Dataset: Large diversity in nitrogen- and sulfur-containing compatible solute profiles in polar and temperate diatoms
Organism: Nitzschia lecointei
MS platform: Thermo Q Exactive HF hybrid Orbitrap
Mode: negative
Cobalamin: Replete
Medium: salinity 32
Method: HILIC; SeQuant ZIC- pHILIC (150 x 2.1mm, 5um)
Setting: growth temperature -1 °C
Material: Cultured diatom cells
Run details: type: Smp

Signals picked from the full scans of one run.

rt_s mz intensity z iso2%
519 106.040 6.9e6 1 -
519 107.035 1.3e6 - -
519 132.056 8.8e5 - -
521 61.987 2.1e6 - -
521 156.001 1.5e6 - -
523 79.956 1.4e6 - -
526 92.927 9.6e5 - -
532 72.942 8.3e5 - -
538 92.927 1.1e6 - -
543 92.927 1.1e6 - -
549 70.945 1.2e6 - -
549 72.942 1.2e6 - -
549 92.927 1.0e6 - -
556 61.987 1.9e6 - -
558 128.891 1.4e6 1 -
558 130.888 1.6e6 1 39
559 106.040 7.0e6 1 -
560 167.012 3.3e7 1 5
561 155.001 3.0e7 - -
561 61.987 2.4e6 - -
561 79.956 1.1e6 - -
561 132.867 1.0e6 - -
562 154.017 1.1e8 1 1
562 96.969 4.9e6 - -
562 208.934 9.8e5 - -
563 98.966 2.2e6 - -
564 309.044 3.0e6 1 9
564 322.039 2.3e6 1 8
565 129.018 5.3e6 1 -
565 191.019 2.6e6 1 -
565 165.040 1.1e6 1 -
565 75.008 8.6e5 - -
566 135.029 3.9e7 1 1
570 114.055 7.0e6 1 -
570 60.983 8.9e5 - -
570 61.000 7.7e5 - -
571 61.987 3.0e6 - -
577 60.983 1.0e6 - -
577 166.054 8.5e5 - -
578 61.000 1.3e6 - -
581 60.967 1.1e6 - -
585 60.983 1.1e6 - -
586 61.987 3.2e6 - -
587 60.983 1.1e6 - -
590 115.003 1.8e6 1 -
592 245.043 5.3e7 1 2
592 491.094 6.3e6 1 4
595 61.987 2.8e6 - -
595 61.000 1.2e6 - -
602 145.051 7.6e5 - -
606 195.051 1.8e7 1 2
606 135.029 3.1e6 - -
606 128.032 1.1e6 - -
607 61.000 1.1e6 - -
608 83.024 1.4e6 - -
608 109.040 1.2e6 - -
609 107.035 1.2e6 - -
609 60.983 1.1e6 - -
613 165.040 2.8e6 - -
614 107.035 1.2e6 - -
615 71.013 4.3e6 1 -
615 286.189 1.1e6 1 -
616 118.050 4.5e6 - -
616 61.001 9.7e5 - -
621 60.983 1.2e6 - -
623 61.000 1.2e6 - -
623 60.984 8.7e5 - -
624 60.967 1.0e6 - -
624 61.017 7.6e5 - -
625 325.114 1.2e6 1 -
627 253.093 1.5e7 - -
629 121.028 2.1e6 1 -
630 165.019 6.4e6 - -
630 241.012 1.9e6 - -
630 254.096 1.4e6 1 -
630 289.070 1.1e6 - -
632 60.983 1.1e6 - -
633 106.040 6.1e6 - -
633 107.035 1.9e6 - -
633 132.056 1.3e6 - -
633 207.051 8.9e5 - -
633 91.029 8.4e5 - -
635 175.060 4.4e6 1 -
635 234.135 3.7e6 1 -
637 61.987 2.9e6 - -
638 61.000 1.2e6 - -
639 76.969 2.1e6 - -
640 155.058 4.5e6 1 -
640 154.061 1.5e6 - -
641 94.979 1.7e7 - -
641 76.969 2.4e6 - -
641 95.979 1.1e6 - -
645 172.957 3.9e6 - -
646 154.946 1.9e6 - -
646 131.045 1.7e6 - -
648 61.987 3.6e6 - -
648 60.967 9.1e5 - -
650 65.013 7.6e5 - -
651 213.078 4.9e6 - -
651 131.045 2.6e6 - -
651 60.983 1.3e6 - -
655 88.039 1.1e6 - -
658 60.983 1.2e6 - -
659 313.113 8.5e5 - -
660 145.061 2.0e7 1 2
660 106.040 1.1e7 1 -
660 107.035 2.8e6 - -
660 188.056 2.2e6 1 -
660 127.050 2.0e6 1 -
660 132.056 1.8e6 - -
660 91.029 1.5e6 - -
660 241.012 1.1e6 - -
660 131.035 1.0e6 - -
660 130.040 8.8e5 - -
660 120.056 8.1e5 - -
660 157.051 7.8e5 - -
660 92.024 7.5e5 - -
664 83.024 2.0e6 - -
664 109.040 1.9e6 - -
664 65.013 8.3e5 - -
668 61.987 3.2e6 - -
674 106.040 9.1e6 1 -
674 107.035 2.9e6 - -
674 132.056 1.8e6 - -
674 145.051 1.2e6 - -
674 120.056 1.1e6 - -
674 131.035 1.1e6 - -
674 118.040 9.3e5 - -
674 105.045 8.6e5 - -
674 130.040 8.5e5 - -
674 171.067 7.6e5 - -
679 351.041 1.4e6 1 -
680 155.001 1.6e7 - -
681 61.987 2.8e6 - -
682 346.056 1.1e6 1 -
683 317.055 1.6e7 1 4
685 168.027 8.9e5 - -
686 146.045 5.9e7 1 -
686 315.081 7.9e5 - -
687 128.034 8.6e6 1 5
688 102.055 7.6e6 1 -
689 60.983 1.2e6 - -
689 61.001 1.0e6 - -
691 403.149 1.8e6 1 -
692 61.001 1.2e6 - -
693 171.006 1.7e7 1 1
693 318.096 1.2e7 1 2
693 256.096 5.1e6 1 -
693 197.022 4.3e6 1 -
693 155.001 8.8e5 - -
693 226.048 7.6e5 - -
694 78.958 1.4e6 - -
696 65.013 1.7e6 - -
696 83.024 1.6e6 - -
696 91.029 9.8e5 - -
696 145.051 7.7e5 - -
697 107.035 1.5e6 - -
697 60.008 1.4e6 - -
697 60.983 1.3e6 - -
699 214.048 3.8e6 1 -
702 62.996 7.4e6 - -
703 88.039 2.8e6 1 -
704 132.029 2.5e7 1 -
705 106.040 6.7e6 - -
705 107.035 2.0e6 - -
705 145.051 8.4e5 - -
705 60.982 8.0e5 - -
708 145.013 4.4e6 1 -
708 167.996 2.0e6 - -
708 101.023 1.6e6 1 -
708 61.001 1.1e6 - -
708 147.029 1.1e6 - -
709 121.043 7.9e6 1 -
710 171.015 1.4e6 - -
710 60.967 9.9e5 - -
711 117.018 2.9e6 1 -
711 107.035 2.2e6 - -
713 242.080 1.8e6 1 -
715 61.987 2.9e6 - -
715 60.983 1.1e6 - -
715 109.040 1.3e6 - -
715 132.056 1.0e6 - -
715 145.051 7.6e5 - -
720 61.987 3.1e6 - -
727 106.040 6.3e6 - -
727 109.040 1.6e6 - -
727 83.024 1.6e6 - -
727 91.029 1.1e6 - -
727 145.051 7.7e5 - -
729 165.019 2.3e6 1 -
731 65.013 1.0e6 - -
733 323.029 1.0e6 1 -
733 175.061 1.0e6 - -
734 193.071 8.9e6 1 1
736 91.029 8.5e5 - -
737 60.983 1.2e6 - -
748 133.013 2.7e6 1 -
748 60.983 1.2e6 - -
748 132.056 8.8e5 - -
749 83.024 1.5e6 - -
